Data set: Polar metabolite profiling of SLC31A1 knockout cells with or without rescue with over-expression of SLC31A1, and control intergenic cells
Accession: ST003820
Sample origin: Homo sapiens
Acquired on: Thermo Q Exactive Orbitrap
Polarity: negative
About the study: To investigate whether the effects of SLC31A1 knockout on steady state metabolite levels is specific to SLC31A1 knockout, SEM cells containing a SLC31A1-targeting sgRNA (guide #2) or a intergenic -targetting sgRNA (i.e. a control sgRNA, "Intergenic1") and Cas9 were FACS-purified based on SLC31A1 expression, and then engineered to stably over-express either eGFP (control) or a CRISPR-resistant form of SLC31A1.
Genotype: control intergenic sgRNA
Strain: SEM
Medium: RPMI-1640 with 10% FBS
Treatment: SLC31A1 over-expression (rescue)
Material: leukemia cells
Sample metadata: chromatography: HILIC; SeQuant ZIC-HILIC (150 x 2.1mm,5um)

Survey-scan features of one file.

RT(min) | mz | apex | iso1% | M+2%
19.73 | 334.917 | 8.0e5 | - | -
19.73 | 334.879 | 7.8e5 | - | -
19.73 | 653.793 | 6.3e5 | - | -
19.75 | 392.855 | 4.8e5 | - | -
19.75 | 246.942 | 2.8e6 | - | -
19.75 | 389.877 | 5.0e5 | - | -
19.78 | 401.369 | 4.3e6 | - | -
19.78 | 368.383 | 4.0e6 | 7 | -
19.78 | 579.811 | 2.3e6 | 19 | -
19.78 | 228.920 | 1.5e6 | - | -
19.78 | 931.692 | 1.5e6 | - | -
19.78 | 162.966 | 7.3e5 | - | -
19.78 | 384.876 | 5.6e5 | - | -
19.78 | 860.380 | 5.5e5 | - | -
19.78 | 866.717 | 5.1e5 | - | -
19.78 | 803.068 | 4.8e5 | - | -
19.81 | 767.412 | 1.1e6 | - | -
19.81 | 82.975 | 5.6e5 | - | -
19.83 | 696.771 | 5.0e5 | - | -
19.83 | 453.850 | 3.9e6 | 9 | -
19.83 | 950.685 | 2.1e6 | - | -
19.83 | 686.277 | 1.9e6 | 77 | -
19.83 | 719.764 | 1.6e6 | - | -
19.83 | 860.046 | 1.5e6 | - | -
19.83 | 789.403 | 1.5e6 | - | -
19.83 | 825.227 | 1.4e6 | - | -
19.83 | 739.759 | 1.2e6 | - | -
19.83 | 792.741 | 1.1e6 | - | -
19.83 | 845.223 | 9.8e5 | 67 | -
19.83 | 878.208 | 9.3e5 | 97 | -
19.83 | 917.698 | 8.5e5 | - | -
19.83 | 683.440 | 8.2e5 | - | -
19.83 | 811.735 | 6.2e5 | - | -
19.83 | 271.937 | 5.1e5 | - | -
19.85 | 547.326 | 5.1e5 | - | -
19.86 | 666.281 | 2.4e6 | - | -
19.86 | 526.828 | 2.2e6 | - | -
19.86 | 613.298 | 2.1e6 | - | -
19.86 | 633.294 | 1.7e6 | 64 | -
19.86 | 400.846 | 1.2e6 | - | -
19.86 | 732.091 | 9.6e5 | - | -
19.86 | 313.917 | 8.7e5 | - | -
19.86 | 789.737 | 7.9e5 | - | -
19.86 | 944.018 | 7.0e5 | - | -
19.86 | 760.754 | 6.6e5 | - | -
19.86 | 222.926 | 6.1e5 | - | -
19.86 | 898.705 | 5.8e5 | - | -
19.88 | 560.817 | 6.5e5 | - | -
19.89 | 877.707 | 3.8e6 | - | -
19.89 | 354.892 | 1.1e6 | - | -
19.89 | 352.862 | 6.3e5 | - | -
19.89 | 303.909 | 5.6e5 | - | -
19.91 | 228.922 | 1.4e6 | - | -
19.91 | 654.789 | 9.6e5 | - | -
19.91 | 626.810 | 7.8e5 | - | -
